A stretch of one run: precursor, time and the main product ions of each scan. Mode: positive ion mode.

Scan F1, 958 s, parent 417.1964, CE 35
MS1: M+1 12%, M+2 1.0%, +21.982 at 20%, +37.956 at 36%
125.894|50;220.134|80;337.258|70;340.965|45
373.924|90;399.365|65;408.125|100

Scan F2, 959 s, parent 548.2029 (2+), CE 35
340.182|31;443.861|100

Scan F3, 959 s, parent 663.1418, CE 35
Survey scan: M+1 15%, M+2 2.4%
455.171|100

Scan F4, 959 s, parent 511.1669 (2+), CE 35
257.313|100;307.014|94;346.878|75;349.138|81
366.967|68

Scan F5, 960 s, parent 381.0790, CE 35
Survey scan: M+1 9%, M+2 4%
201.040|100;219.036|88;265.245|4;319.140|10
336.131|7;345.004|16;363.177|77

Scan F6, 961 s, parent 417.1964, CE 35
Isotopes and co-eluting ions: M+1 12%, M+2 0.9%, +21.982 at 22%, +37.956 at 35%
252.285|10;278.913|11;371.037|23;381.696|26
394.263|10;399.265|100

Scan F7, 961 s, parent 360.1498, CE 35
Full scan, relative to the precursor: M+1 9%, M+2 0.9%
163.085|9;198.100|11;200.095|11;212.028|10
216.130|13;257.938|11;259.094|14;271.955|16
284.793|19;295.149|11;300.060|14;302.232|8
324.192|51;324.888|100;327.283|22;342.203|44
342.884|87;350.726|10

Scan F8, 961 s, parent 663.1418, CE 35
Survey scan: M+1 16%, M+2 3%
455.029|100

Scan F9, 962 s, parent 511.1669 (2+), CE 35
349.254|60;382.301|50;490.942|100

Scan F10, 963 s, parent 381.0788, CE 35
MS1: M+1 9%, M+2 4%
200.948|94;218.949|100;247.149|7;291.145|6
319.237|16;336.086|13;344.992|12;362.200|5
363.122|82

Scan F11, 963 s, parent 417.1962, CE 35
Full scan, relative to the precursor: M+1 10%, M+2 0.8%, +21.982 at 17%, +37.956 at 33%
177.177|16;225.034|24;281.095|13;312.920|46
398.892|100;399.691|16

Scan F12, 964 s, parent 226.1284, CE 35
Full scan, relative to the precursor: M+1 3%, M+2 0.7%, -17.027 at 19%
162.889|9;208.235|9;208.847|100

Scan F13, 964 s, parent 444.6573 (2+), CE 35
310.875|5;340.133|100;398.066|6

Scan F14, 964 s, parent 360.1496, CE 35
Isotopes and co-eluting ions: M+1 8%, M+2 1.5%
180.104|7;198.119|13;216.178|7;224.166|13
233.174|9;273.274|7;277.081|8;289.001|16
307.273|29;314.370|6;315.909|10;324.730|100
342.426|54;343.091|51;351.705|10

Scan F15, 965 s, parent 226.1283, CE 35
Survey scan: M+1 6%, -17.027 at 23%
162.906|13;208.342|18;208.957|100

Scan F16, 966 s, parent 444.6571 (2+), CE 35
308.831|4;340.090|100;340.923|7;354.716|5
398.191|12;399.095|8;425.154|5;426.200|6
471.934|4

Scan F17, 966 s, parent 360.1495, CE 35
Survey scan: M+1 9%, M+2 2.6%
177.095|6;180.122|10;189.075|4;194.074|6
197.784|5;247.299|9;254.182|5;289.244|7
301.970|5;307.172|5;314.092|7;318.243|8
324.879|73;341.413|19;342.876|100

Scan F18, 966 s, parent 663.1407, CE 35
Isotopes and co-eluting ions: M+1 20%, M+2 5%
437.200|7;455.164|100

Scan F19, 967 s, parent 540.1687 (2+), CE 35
180.902|49;467.587|69;495.115|100

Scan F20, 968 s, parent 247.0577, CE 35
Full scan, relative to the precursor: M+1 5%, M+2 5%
86.008|62;171.939|13;186.978|6;201.005|32
219.199|10;229.084|100;232.113|13

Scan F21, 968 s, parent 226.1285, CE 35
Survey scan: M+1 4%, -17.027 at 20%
162.809|8;208.798|100

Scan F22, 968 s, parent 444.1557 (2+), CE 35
244.204|5;340.072|100;398.406|7;399.347|7

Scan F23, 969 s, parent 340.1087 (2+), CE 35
144.960|13;162.928|29;208.896|18;212.959|14
235.989|100;296.021|11;317.024|51;365.015|6
425.178|34;471.117|90

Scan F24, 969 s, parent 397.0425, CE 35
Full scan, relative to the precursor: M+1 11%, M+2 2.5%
249.033|38;260.971|38;262.960|55;272.957|9
280.964|37;289.030|8;306.895|100;309.035|7
335.105|54;351.092|47;360.969|7;378.983|74

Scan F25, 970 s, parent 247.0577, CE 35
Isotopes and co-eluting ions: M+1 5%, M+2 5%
85.928|64;168.947|5;173.054|7;183.146|4
201.062|23;203.039|7;205.104|4;229.144|100
232.097|11

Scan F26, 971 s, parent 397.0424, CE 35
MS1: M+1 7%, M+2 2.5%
217.016|5;248.887|45;260.992|47;263.000|59
273.032|7;280.982|41;289.079|6;290.977|4
306.973|100;308.991|11;335.039|56;350.997|51
360.891|12;379.023|77

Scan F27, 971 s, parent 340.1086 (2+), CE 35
144.967|12;162.868|29;191.919|5;208.919|15
212.984|10;235.994|100;296.006|11;316.947|49
425.159|33;471.100|77

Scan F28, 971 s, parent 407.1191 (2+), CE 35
226.878|6;259.051|7;301.188|5;302.988|100
309.217|4;361.006|11;363.061|5;389.289|7

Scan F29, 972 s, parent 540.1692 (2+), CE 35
286.044|92;331.189|100

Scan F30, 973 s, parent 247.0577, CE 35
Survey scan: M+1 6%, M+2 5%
85.985|62;200.973|16;228.951|100;232.034|13

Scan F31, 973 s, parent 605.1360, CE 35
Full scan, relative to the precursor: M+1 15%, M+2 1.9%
397.169|100;471.262|4

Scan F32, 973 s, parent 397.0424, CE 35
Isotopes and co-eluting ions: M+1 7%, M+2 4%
249.042|45;261.021|38;262.960|54;272.959|9
280.987|39;289.027|7;307.003|100;309.001|10
335.110|58;351.082|49;360.972|8;378.990|79

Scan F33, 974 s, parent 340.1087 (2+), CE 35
144.892|12;162.919|24;208.895|13;212.937|14
235.936|100;295.986|9;316.954|47;425.102|33
471.129|77

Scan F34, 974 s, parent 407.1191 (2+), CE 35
199.177|10;214.954|5;303.061|100;307.150|6
316.995|12;325.827|18;339.958|4;340.760|5
377.316|4;389.180|12;442.855|16;472.143|4

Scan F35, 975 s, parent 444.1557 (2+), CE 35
294.413|56;336.885|41;339.877|78;398.100|100
400.126|59;426.285|71

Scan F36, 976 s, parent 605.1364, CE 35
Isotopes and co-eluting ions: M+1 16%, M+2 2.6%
397.102|100;471.128|9

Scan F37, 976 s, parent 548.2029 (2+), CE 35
377.419|82;443.607|100;511.520|91;529.408|41
530.498|63;538.385|77

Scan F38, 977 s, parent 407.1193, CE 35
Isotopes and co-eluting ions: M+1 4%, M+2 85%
260.970|6;275.066|6;304.043|11;304.975|7
318.922|9;321.061|5;347.133|8;363.000|6
390.416|4;391.114|100

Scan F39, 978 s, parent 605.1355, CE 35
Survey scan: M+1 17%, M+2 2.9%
397.130|100;471.221|4

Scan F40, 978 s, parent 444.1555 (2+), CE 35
225.088|16;235.456|30;280.211|39;283.275|31
295.925|19;312.055|24;323.458|31;340.144|100
398.116|62;400.232|36;425.617|24;470.907|14

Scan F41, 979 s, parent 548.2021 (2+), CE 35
309.366|100;339.253|62;339.874|41;362.188|87
376.230|73;413.274|45;443.492|66;450.178|32
480.541|27;503.409|62;530.273|73

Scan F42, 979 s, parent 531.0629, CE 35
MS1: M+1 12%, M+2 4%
277.047|11;306.990|24;336.977|7;351.162|5
369.123|15;397.074|100

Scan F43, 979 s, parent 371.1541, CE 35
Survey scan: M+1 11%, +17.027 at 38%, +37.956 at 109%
131.092|7;132.991|6;199.133|7;237.069|100
239.157|6;241.161|6;254.925|9;259.035|12
280.961|41;283.193|9;289.300|38;309.085|59
311.073|7;325.020|42;327.088|10;335.166|7
353.150|87;355.058|15

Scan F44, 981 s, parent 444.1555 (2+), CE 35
211.191|38;297.527|41;299.288|38;339.990|66
348.133|44;359.238|47;368.714|56;380.118|59
397.945|100;400.174|31;425.299|28;426.434|50
427.293|25

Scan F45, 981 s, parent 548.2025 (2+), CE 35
287.129|64;337.013|29;359.247|46;396.287|25
414.068|36;432.927|61;444.207|43;522.213|100
530.484|57

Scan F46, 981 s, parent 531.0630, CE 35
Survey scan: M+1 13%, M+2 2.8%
277.034|13;306.800|11;336.940|8;369.014|10
396.979|100

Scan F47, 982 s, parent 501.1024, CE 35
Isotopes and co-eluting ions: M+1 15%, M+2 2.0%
277.806|18;292.920|20;309.306|48;328.029|15
365.060|28;367.047|100;423.309|15;478.124|38
483.058|41;486.490|21

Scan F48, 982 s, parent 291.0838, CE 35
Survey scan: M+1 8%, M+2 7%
175.112|5;228.923|22;244.150|16;245.023|14
255.035|16;272.270|13;272.991|100

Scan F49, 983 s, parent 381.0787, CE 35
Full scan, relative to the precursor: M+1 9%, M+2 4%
201.001|66;219.074|59;247.110|6;275.065|7
291.028|13;319.078|24;336.068|10;337.062|11
345.235|18;363.059|100

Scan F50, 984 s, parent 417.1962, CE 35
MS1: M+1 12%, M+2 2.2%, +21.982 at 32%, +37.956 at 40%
222.086|20;240.064|18;311.308|15;320.848|29
327.112|20;337.139|31;372.199|87;381.431|22
394.899|39;399.172|100;401.137|29

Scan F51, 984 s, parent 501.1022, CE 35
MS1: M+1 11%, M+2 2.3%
177.076|9;293.043|56;309.212|30;338.139|13
367.101|100;413.004|12;419.342|8;434.782|11
442.939|13;455.040|23;473.335|9

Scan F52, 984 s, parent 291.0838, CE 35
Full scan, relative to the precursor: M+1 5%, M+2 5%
187.105|5;193.102|5;227.131|5;229.025|17
230.955|9;244.204|25;245.112|12;255.039|10
272.242|8;273.068|100

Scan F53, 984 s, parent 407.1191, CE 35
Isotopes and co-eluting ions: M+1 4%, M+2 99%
246.985|8;275.021|7;305.136|5;319.169|7
363.054|18;391.057|100

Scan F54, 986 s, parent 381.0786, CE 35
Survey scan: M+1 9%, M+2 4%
201.007|55;218.978|53;247.127|4;290.737|19
319.130|25;335.115|5;336.064|9;345.084|21
362.341|5;363.051|100

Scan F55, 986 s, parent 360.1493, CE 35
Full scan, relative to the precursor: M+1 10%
144.874|5;270.192|9;288.971|10;324.815|100
341.659|17;342.807|76

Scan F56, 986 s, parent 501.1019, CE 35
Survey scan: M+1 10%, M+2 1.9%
293.100|100;308.961|21;338.839|33;367.022|44
375.354|20;380.267|39;425.410|12;456.409|30
482.034|35;483.141|14

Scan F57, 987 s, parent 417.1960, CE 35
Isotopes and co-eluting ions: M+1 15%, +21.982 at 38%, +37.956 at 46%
209.036|34;259.708|18;271.094|23;285.285|26
297.235|23;312.984|82;315.137|28;327.249|28
328.250|23;371.319|100;399.318|82;400.411|26

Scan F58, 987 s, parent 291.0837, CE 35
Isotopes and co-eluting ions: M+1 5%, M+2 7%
175.115|6;193.058|6;229.047|25;230.198|5
244.119|39;245.102|13;254.996|19;273.130|100

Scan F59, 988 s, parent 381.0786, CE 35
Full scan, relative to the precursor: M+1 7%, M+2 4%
130.047|11;200.996|52;219.053|58;247.178|4
290.956|15;319.117|33;335.841|14;337.187|8
345.129|15;363.076|100

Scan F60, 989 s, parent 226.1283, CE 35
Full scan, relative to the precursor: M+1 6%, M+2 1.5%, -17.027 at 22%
162.905|10;208.808|100

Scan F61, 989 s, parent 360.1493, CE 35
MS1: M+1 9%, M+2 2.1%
163.039|6;179.979|5;289.086|21;293.117|4
306.945|20;314.111|8;324.316|44;324.990|100
342.249|10;342.901|97

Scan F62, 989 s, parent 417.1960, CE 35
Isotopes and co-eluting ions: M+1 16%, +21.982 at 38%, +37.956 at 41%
135.113|14;156.858|10;256.054|8;300.949|8
313.132|73;315.153|13;319.723|39;326.296|17
327.093|30;328.758|16;369.108|13;371.331|24
373.264|12;376.228|16;378.983|9;397.003|13
399.466|100

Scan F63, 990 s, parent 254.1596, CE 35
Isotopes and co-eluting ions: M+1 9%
148.007|23;152.190|9;183.003|10;193.782|8
208.000|60;210.007|96;217.924|60;235.919|100

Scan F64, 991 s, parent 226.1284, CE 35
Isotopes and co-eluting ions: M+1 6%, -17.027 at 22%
162.940|10;208.211|12;208.875|100

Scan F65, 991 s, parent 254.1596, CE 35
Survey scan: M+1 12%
148.185|6;164.159|15;190.076|10;193.098|7
205.928|7;208.078|58;209.982|70;217.943|11
236.097|100;236.974|14

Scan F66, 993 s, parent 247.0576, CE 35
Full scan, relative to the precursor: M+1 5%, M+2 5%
85.992|42;144.022|4;155.996|4;168.064|5
171.979|14;173.153|5;198.930|5;199.997|5
201.011|39;204.869|6;229.097|100;232.135|9

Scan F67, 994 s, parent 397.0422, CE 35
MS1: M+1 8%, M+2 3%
248.968|47;260.984|48;263.000|57;273.046|11
280.878|40;289.013|7;306.973|100;308.853|13
335.129|63;351.083|53;360.996|7;379.026|87

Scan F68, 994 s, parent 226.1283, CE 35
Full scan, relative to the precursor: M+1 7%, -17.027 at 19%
162.927|9;208.835|100

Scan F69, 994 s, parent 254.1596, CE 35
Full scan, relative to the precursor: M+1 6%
140.104|12;145.912|17;148.109|17;180.125|16
194.123|14;198.028|19;205.958|11;208.122|100
210.013|99;212.759|30;218.209|46;218.977|17
226.110|17;236.092|84;237.211|45;245.018|16
245.836|17

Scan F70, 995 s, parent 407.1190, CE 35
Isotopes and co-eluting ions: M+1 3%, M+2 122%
222.183|4;303.109|100;305.049|5;325.957|16
389.051|4

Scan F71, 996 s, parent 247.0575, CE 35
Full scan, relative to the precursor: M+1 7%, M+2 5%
86.001|41;119.051|5;169.053|4;172.165|11
172.968|8;186.978|11;200.945|38;204.988|5
210.921|7;219.024|5;228.952|100;232.041|8

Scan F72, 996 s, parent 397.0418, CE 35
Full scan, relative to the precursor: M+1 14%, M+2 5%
248.923|39;261.025|40;263.003|50;272.949|10
280.950|38;289.070|8;306.858|100;308.975|8
335.110|56;350.994|43;361.208|5;378.956|72

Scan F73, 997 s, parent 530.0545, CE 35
383.369|46;396.145|92;412.768|100;444.232|42

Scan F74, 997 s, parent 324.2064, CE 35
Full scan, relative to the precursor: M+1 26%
220.069|4;268.119|100

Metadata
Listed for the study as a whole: Petroselinum crispum, blank sample
Mass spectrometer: LTQ-FT (Thermo Fisher Scientific)
This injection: organism: Petroselinum crispum; treatment: cultivation shelf grown, 34S labeled; cultivar: Paramount; tissue: shoot
Title: LC-MS analysis of parsley
Accession: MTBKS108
